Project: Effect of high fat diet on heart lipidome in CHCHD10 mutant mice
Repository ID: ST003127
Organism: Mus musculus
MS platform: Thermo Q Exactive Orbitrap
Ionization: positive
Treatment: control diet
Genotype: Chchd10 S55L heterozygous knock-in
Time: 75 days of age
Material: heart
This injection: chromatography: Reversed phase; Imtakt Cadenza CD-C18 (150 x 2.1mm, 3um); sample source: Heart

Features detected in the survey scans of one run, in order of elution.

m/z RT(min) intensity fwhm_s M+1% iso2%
365.1566 2.06 1.5e6 8 14 -
443.0817 2.06 1.5e6 9 18 6
388.2533 2.06 1.1e6 8 24 -
409.1826 2.06 1.0e6 7 19 -
432.2803 2.06 1.0e6 8 24 -
520.3320 2.06 6.5e5 8 24 -
427.1078 2.06 4.2e5 9 - -
371.2270 2.06 3.4e5 7 - -
344.2273 2.08 1.2e6 7 15 -
321.1304 2.08 8.3e5 7 - -
277.1043 2.08 6.6e5 7 5 -
300.2011 2.08 5.2e5 8 14 69
327.2006 2.08 2.3e5 7 - -
304.2113 2.10 2.8e6 8 18 1
260.1852 2.10 6.6e5 8 17 -
283.1745 2.10 2.6e5 7 - -
298.0964 2.12 5.7e5 8 16 -
317.0927 2.16 7.8e5 8 10 10
359.1030 2.18 1.7e6 8 14 11
286.2009 2.18 2.5e5 11 25 -
558.3478 2.20 5.1e5 7 22 -
602.3737 2.20 4.4e5 8 33 -
646.3999 2.20 3.3e5 8 40 -
514.3216 2.22 4.4e5 7 25 -
330.2269 2.22 3.1e5 7 - -
310.2006 2.24 1.4e6 8 21 -
331.2044 2.24 1.1e6 8 14 6
470.2955 2.24 3.6e5 7 23 -
369.1602 2.26 3.4e5 8 17 14
288.2164 2.28 4.5e5 7 20 -
615.4028 2.30 3.3e5 7 35 -
332.2426 2.34 1.9e6 11 21 3
273.1990 2.42 2.7e5 11 16 -
399.1440 2.46 6.4e5 56 - -
358.2584 2.54 1.4e6 10 21 3
282.1462 2.58 7.4e5 9 15 6
287.2147 2.61 2.8e6 10 17 5
316.2479 2.69 6.1e5 10 19 -
384.2740 2.77 9.1e5 10 24 3
360.2740 2.81 2.7e6 10 21 3
266.1514 2.93 6.1e5 12 11 7
453.3685 3.08 3.6e5 11 29 5
583.2544 3.20 5.8e5 9 - -
386.2894 3.22 4.1e6 10 23 3
368.2786 3.24 2.9e5 10 - -
398.2406 3.26 3.4e5 6 - -
751.5098 3.28 6.4e5 5 - -
491.3937 3.28 3.4e5 8 - -
449.3476 3.30 4.8e6 10 27 -
421.3162 3.30 3.9e6 8 22 -
768.5364 3.30 1.6e6 7 45 -
329.0043 3.30 1.3e6 7 - -
394.2684 3.30 1.0e6 8 27 -
435.3319 3.30 5.9e5 6 - -
414.2141 3.30 5.6e5 10 - -
327.0073 3.32 9.4e5 8 - -
505.4103 3.32 4.5e5 8 - -
331.0013 3.32 4.2e5 6 - -
412.3048 3.42 1.7e6 12 35 -
344.2789 3.46 2.0e6 10 21 2
583.2542 3.52 1.5e6 11 37 8
343.2949 3.56 4.7e5 10 22 -
302.2143 3.60 2.9e5 10 18 5
388.3051 3.64 2.7e6 13 22 3
288.2528 3.68 1.5e6 9 16 2
425.1482 3.75 9.4e5 10 19 6
387.1925 3.77 3.0e6 10 22 3
432.2503 3.77 7.2e5 10 24 4
409.1743 3.77 4.5e5 9 19 -
488.3129 3.77 3.7e5 9 27 5
613.4388 3.77 2.5e5 10 40 -
370.2948 3.91 2.2e6 10 23 3
430.2736 3.99 3.6e6 10 33 5
414.3208 4.09 2.9e6 15 26 4
392.2538 4.14 1.3e6 9 23 3
493.3744 4.14 9.6e5 9 29 6
396.3103 4.16 1.2e6 9 25 3
385.2733 4.26 3.2e5 10 29 -
583.2547 4.28 5.3e5 9 35 8
570.2823 4.30 1.9e6 11 31 6
592.2643 4.30 2.7e5 10 31 7
478.3212 4.32 1.4e6 11 36 6
566.3238 4.32 2.8e5 10 38 12
542.3234 4.40 1.5e6 11 28 6
440.3363 4.42 2.8e6 13 27 4
643.2843 4.44 2.7e6 8 34 7
603.2919 4.44 2.3e6 8 32 8
638.3289 4.44 1.3e6 8 31 8
665.2662 4.44 6.7e5 10 33 9
659.2531 4.44 6.0e5 10 36 17
464.3364 4.44 3.5e5 11 35 -
675.2214 4.44 2.5e5 8 38 73
280.2629 4.46 1.4e6 8 19 2
298.2735 4.46 9.5e5 8 19 -
437.3730 4.48 1.6e6 8 30 5
459.3548 4.48 3.5e5 8 30 -
546.2818 4.50 2.6e5 10 34 -
337.2730 4.56 1.1e6 10 26 3
597.3028 4.56 6.3e5 10 32 7
619.2847 4.56 3.7e5 10 32 -
579.2921 4.56 2.3e5 10 34 -
468.3079 4.68 6.0e5 9 27 5
518.3236 4.72 1.6e6 15 29 6
288.2528 4.77 2.7e6 9 18 2
310.2347 4.77 1.1e6 7 17 -
371.3259 4.91 3.1e5 12 - -
337.2728 4.95 2.0e6 8 24 -
509.2865 4.97 7.6e5 9 24 -
531.2686 4.97 5.6e5 8 - -
472.3410 4.97 4.1e5 9 45 -
516.3047 4.99 4.6e5 7 - -
468.3074 5.01 4.8e6 7 22 4
1135.6691 5.01 3.2e6 6 64 23
363.2883 5.01 2.0e6 8 26 -
623.3171 5.01 1.3e6 8 32 9
1157.6513 5.01 9.7e5 6 78 -
605.3070 5.01 5.8e5 8 - -
652.2912 5.01 5.6e5 9 50 -
710.2771 5.01 3.3e5 11 - -
844.5963 5.01 2.5e5 8 - -
550.3275 5.03 8.2e5 7 - -
645.3000 5.03 6.8e5 7 21 -
551.3290 5.03 6.2e5 9 - -
658.3337 5.03 5.3e5 6 - -
675.2984 5.03 4.9e5 9 45 -
658.3071 5.03 4.5e5 9 33 -
624.4659 5.03 4.1e5 6 31 -
490.2894 5.03 4.1e5 7 - -
640.3442 5.03 2.4e5 6 - -
422.3254 5.05 1.3e6 9 30 -
670.2624 5.05 2.7e5 9 - -
654.3384 5.07 4.1e5 7 - -
580.4398 5.07 2.6e5 9 28 -
800.5701 5.09 3.9e5 12 64 -
756.5444 5.15 5.9e5 11 43 -
572.2968 5.15 4.5e5 9 48 -
468.3885 5.15 2.9e5 11 - -
332.3302 5.17 6.2e5 7 25 -
655.3144 5.17 4.5e5 6 35 -
258.2784 5.17 2.6e5 11 - -
340.3201 5.19 2.6e5 9 - -
712.5186 5.20 1.2e6 8 31 -
509.2862 5.20 1.0e6 7 35 -
491.2757 5.20 7.1e5 7 - -
473.2652 5.20 4.2e5 7 - -
1111.6690 5.22 3.8e6 6 57 -
606.2940 5.22 3.5e6 8 43 -
1109.6508 5.22 1.5e6 7 58 -
570.2559 5.22 9.5e5 13 - -
1133.6509 5.22 5.9e5 6 - -
1107.5758 5.22 5.7e5 6 - -
1135.6668 5.22 5.3e5 6 - -
675.4063 5.22 4.5e5 7 - -
1069.6221 5.24 4.6e6 6 66 22
385.2725 5.24 4.2e6 7 28 -
596.3328 5.24 3.1e6 7 38 -
1051.5753 5.24 3.0e6 7 72 -
1091.6043 5.24 2.8e6 6 59 -
564.2482 5.24 2.3e6 8 36 -
1073.5586 5.24 1.2e6 7 59 -
1115.6029 5.24 7.1e5 6 57 -
1113.5849 5.24 4.1e5 6 - -
516.3049 5.26 1.5e6 8 - -
668.4930 5.26 1.3e6 8 - -
1037.6538 5.26 5.6e5 3 - -
651.2979 5.26 5.1e5 6 - -
699.4439 5.26 3.5e5 6 - -
532.2793 5.28 7.0e5 7 - -
571.2587 5.28 3.7e5 8 - -
628.2897 5.28 2.9e5 8 - -
670.3240 5.30 3.9e5 5 - -
651.4078 5.32 3.8e5 14 - -
1085.6508 5.34 1.1e6 9 69 -
624.4657 5.34 9.8e5 7 - -
645.2997 5.34 6.6e5 6 - -
1013.6544 5.34 6.2e5 6 - -
675.4435 5.34 3.8e5 6 - -
1063.6685 5.36 4.3e6 9 56 19
1061.6512 5.36 4.1e6 7 76 -
1045.6219 5.36 2.1e6 9 73 13
363.2882 5.36 1.6e6 7 28 -
623.3178 5.36 9.0e5 8 - -
627.2976 5.36 8.2e5 6 - -
386.3252 5.36 4.4e5 10 - -
1089.5865 5.36 4.1e5 10 - -
1067.6039 5.38 1.6e6 9 60 -
502.3276 5.38 1.0e6 10 - -
605.3064 5.38 7.3e5 6 - -
604.2906 5.38 6.7e5 7 - -
512.3338 5.38 6.4e5 7 - -
503.3307 5.38 5.8e5 8 - -
1089.6827 5.40 1.5e6 6 69 -
580.4397 5.40 8.4e5 6 - -
666.4765 5.40 3.9e5 3 - -
1021.6222 5.42 1.8e6 7 50 -
592.3363 5.42 1.7e6 7 41 -
1043.6050 5.42 1.2e6 6 60 -
608.3100 5.42 1.1e6 7 39 -
399.2495 5.42 7.0e5 6 - -
482.3230 5.42 3.6e5 5 - -
1065.5858 5.42 3.4e5 5 - -
492.3663 5.42 3.2e5 9 - -
524.2733 5.44 4.6e6 8 30 -
361.2726 5.44 2.7e6 7 25 -
452.2757 5.44 1.5e6 8 31 -
540.2483 5.44 9.2e5 7 - -
1003.5755 5.44 8.4e5 6 - -
632.3309 5.44 5.2e5 7 - -
1025.5576 5.44 5.2e5 5 - -
366.3357 5.44 4.6e5 8 - -
1028.5789 5.44 4.3e5 6 - -
1049.5560 5.44 3.9e5 7 - -
554.2865 5.46 3.1e6 8 - -
572.3333 5.46 1.5e6 6 42 -
546.2558 5.46 8.4e5 7 19 -
536.4148 5.46 4.3e5 5 - -
279.1583 5.46 3.1e5 8 - -
584.2937 5.46 2.6e5 5 - -
576.2683 5.48 3.6e5 6 - -
326.3772 5.48 3.1e5 7 - -
339.2885 5.50 8.2e5 7 - -
465.4049 5.50 2.8e5 5 - -
393.2962 5.50 2.5e5 5 - -
300.2889 5.51 4.3e6 8 27 -
468.3675 5.51 1.4e6 13 38 -
655.3150 5.51 4.0e5 7 - -
595.2841 5.51 3.8e5 8 - -
555.2909 5.53 1.8e6 12 28 -
573.3023 5.53 8.9e5 8 50 -
343.2235 5.53 3.7e5 9 18 -
683.2469 5.53 2.8e5 7 - -
643.2711 5.53 2.3e5 8 - -
500.2735 5.55 3.2e6 8 24 -
337.2727 5.55 2.9e6 7 19 -
1061.6515 5.55 1.8e6 6 69 -
997.6227 5.55 1.3e6 6 41 -
502.3254 5.55 1.1e6 5 - -
1019.6049 5.55 8.6e5 6 68 -
862.5544 5.55 8.5e5 6 78 -
548.3338 5.55 6.8e5 6 - -
760.5820 5.55 6.8e5 19 - -
788.6134 5.55 6.3e5 18 - -
810.5984 5.55 6.0e5 9 - -
902.8136 5.55 5.6e5 6 46 -
604.2904 5.55 4.5e5 7 - -
782.5669 5.55 4.5e5 5 - -
979.5749 5.55 4.4e5 7 - -
516.2472 5.55 3.5e5 7 - -
806.5671 5.55 3.3e5 9 - -
675.4444 5.55 3.1e5 7 - -
303.2311 5.57 2.4e6 8 29 -
528.3079 5.57 2.2e6 7 46 -
560.2935 5.57 1.0e6 8 - -
786.5982 5.57 9.5e5 20 - -
610.3090 5.57 6.5e5 9 - -
955.5758 5.57 4.9e5 5 - -
412.3410 5.57 3.7e5 11 - -
313.2729 5.57 3.4e5 9 - -
722.5036 5.57 3.0e5 7 - -
508.3388 5.59 1.3e6 6 - -
608.3311 5.59 6.1e5 5 - -
502.3280 5.59 6.0e5 12 - -
550.2883 5.59 4.6e5 7 - -
470.3836 5.59 4.1e5 7 - -
598.3480 5.59 2.5e5 7 - -
450.3566 5.61 2.0e6 8 27 -
482.3233 5.63 3.0e6 7 25 2
530.2859 5.63 9.6e5 6 24 -
474.3575 5.63 4.3e5 7 45 -
284.3304 5.65 4.3e6 8 20 2
398.3256 5.65 2.4e6 11 24 -
482.4045 5.65 3.9e5 33 34 -
621.3003 5.67 6.2e5 7 42 -
526.4301 5.67 4.9e5 38 - -
279.2788 5.67 3.0e5 6 - -
807.5702 5.67 2.3e5 12 - -
584.3100 5.69 2.0e6 8 29 7
581.3072 5.69 1.4e6 8 34 -
599.3178 5.69 1.0e6 7 34 -
758.0271 5.69 3.6e5 6 - -
592.3360 5.71 4.8e6 7 33 9
608.3098 5.71 2.0e6 7 29 -
298.3460 5.71 1.7e6 7 21 -
584.3311 5.71 7.4e5 6 41 -
612.3646 5.71 5.0e5 7 39 -
634.4506 5.71 2.7e5 9 - -
339.2885 5.73 4.0e6 8 22 3
533.2839 5.73 1.3e6 8 29 6
511.3023 5.73 1.1e6 8 29 -
787.6018 5.73 5.5e5 15 - -
493.2913 5.73 5.4e5 7 24 -
522.2564 5.73 5.1e5 19 - -
555.2657 5.73 4.0e5 8 23 -
800.5713 5.73 3.5e5 8 45 -
600.3022 5.73 3.0e5 6 - -
516.2492 5.73 2.9e5 7 - -
789.6165 5.73 2.4e5 16 - -
596.3697 5.75 4.6e6 7 32 6
618.3510 5.75 4.8e5 7 36 -
664.4289 5.75 3.5e5 6 32 -
758.5680 5.77 5.7e5 14 44 -
556.3019 5.77 2.5e5 7 24 -
834.6000 5.77 2.3e5 20 65 -
485.2864 5.79 2.7e6 8 23 4
467.2761 5.79 2.3e6 8 27 4
313.2729 5.79 2.2e6 8 17 -
449.2652 5.79 1.1e6 8 26 -
515.3831 5.79 6.5e5 8 29 -
529.2506 5.79 6.1e5 7 23 -
507.2687 5.81 1.9e6 7 23 4
508.3389 5.81 1.3e6 11 30 -
756.5452 5.81 5.1e5 7 40 -
302.3047 5.83 4.2e6 8 20 2
284.2941 5.83 9.5e5 8 19 -
598.3490 5.85 3.2e5 8 31 -
534.3548 5.85 2.3e5 8 - -
504.3076 5.87 2.1e6 8 28 4
450.3569 5.87 1.2e6 13 27 -
712.5192 5.87 8.2e5 7 35 9
550.2895 5.89 2.4e6 8 31 7
387.2887 5.89 6.1e5 7 32 -
566.2639 5.89 3.8e5 7 34 -
572.2715 5.91 6.9e5 8 39 -
504.3435 5.91 4.1e5 7 - -
412.3413 5.91 3.0e5 9 26 -
534.2948 5.93 1.8e6 7 30 8
668.4931 5.93 8.6e5 7 40 -
476.3728 5.93 7.5e5 7 35 -
342.3359 5.93 6.8e5 8 20 -
270.3149 5.95 1.5e6 9 19 -
776.5714 5.95 3.6e5 9 52 -
478.3270 5.95 3.2e5 8 - -
603.2982 5.95 2.7e5 8 31 -
256.2992 5.99 9.9e5 9 18 -
624.4667 5.99 8.2e5 8 32 -
612.3646 5.99 6.8e5 8 30 -
468.3886 5.99 2.7e5 31 - -
329.2102 5.99 2.6e5 6 - -
594.3518 6.01 8.3e5 9 40 -
588.3647 6.01 7.5e5 9 34 -
506.3593 6.01 4.1e5 11 30 -
393.2966 6.01 2.6e5 28 - -
732.5451 6.03 4.7e5 7 48 -
658.5088 6.03 3.0e5 21 - -
368.3515 6.04 1.7e6 8 26 -
614.4826 6.04 3.2e5 29 - -
438.3779 6.04 2.9e5 26 - -
556.3027 6.04 2.9e5 6 46 -
551.3802 6.08 1.6e6 8 33 -
629.3140 6.08 1.1e6 6 - -
531.4041 6.08 8.9e5 7 - -
580.4410 6.08 7.9e5 7 - -
567.3541 6.08 6.1e5 6 - -
758.5681 6.08 5.1e5 5 - -
606.3063 6.08 4.4e5 5 - -
810.5974 6.08 4.3e5 5 - -
664.2939 6.08 3.8e5 6 - -
602.2949 6.08 3.4e5 5 - -
645.2875 6.08 3.0e5 5 - -
424.3625 6.08 2.4e5 24 - -
534.3545 6.08 2.3e5 6 - -
1065.6827 6.10 3.8e6 5 53 25
612.3235 6.10 1.3e6 6 - -
504.3426 6.10 1.1e6 10 - -
688.5188 6.10 6.8e5 7 51 -
644.4935 6.10 4.7e5 13 - -
788.6128 6.12 4.7e5 9 - -
399.3573 6.12 3.2e5 6 - -
586.3076 6.14 1.4e6 9 - -
1055.6410 6.14 1.4e6 6 97 -
462.2971 6.14 1.0e6 7 - -
651.4439 6.14 8.3e5 8 - -
505.3452 6.14 8.2e5 6 - -
580.3601 6.14 5.4e5 14 - -
778.9942 6.16 1.5e6 8 80 -
580.2917 6.16 1.0e6 10 - -
454.2915 6.16 9.1e5 8 - -
313.2729 6.16 8.4e5 6 - -
627.4073 6.16 7.2e5 9 - -
570.4562 6.16 6.4e5 67 - -
1099.6365 6.16 3.9e5 6 - -
478.3275 6.18 4.3e6 7 - -
1029.6250 6.18 3.4e6 7 53 31
765.9858 6.18 1.8e6 5 106 -
1014.1531 6.18 1.3e6 5 - -
523.3017 6.18 6.6e5 6 - -
515.3123 6.20 1.4e6 7 47 -
452.3725 6.22 4.7e6 8 34 -
530.3231 6.22 1.7e6 8 - -
603.2977 6.22 9.5e5 10 - -
1098.6285 6.22 8.6e5 6 - -
598.3856 6.22 6.0e5 3 - -
414.3572 6.24 8.4e5 12 - -
600.4666 6.24 8.0e5 9 - -
1023.7218 6.28 8.7e5 5 - -
636.3571 6.28 7.7e5 8 - -
479.3304 6.28 7.4e5 3 - -
594.3742 6.28 4.7e5 10 - -
1062.6836 6.28 4.5e5 5 - -
628.3159 6.28 3.4e5 6 - -
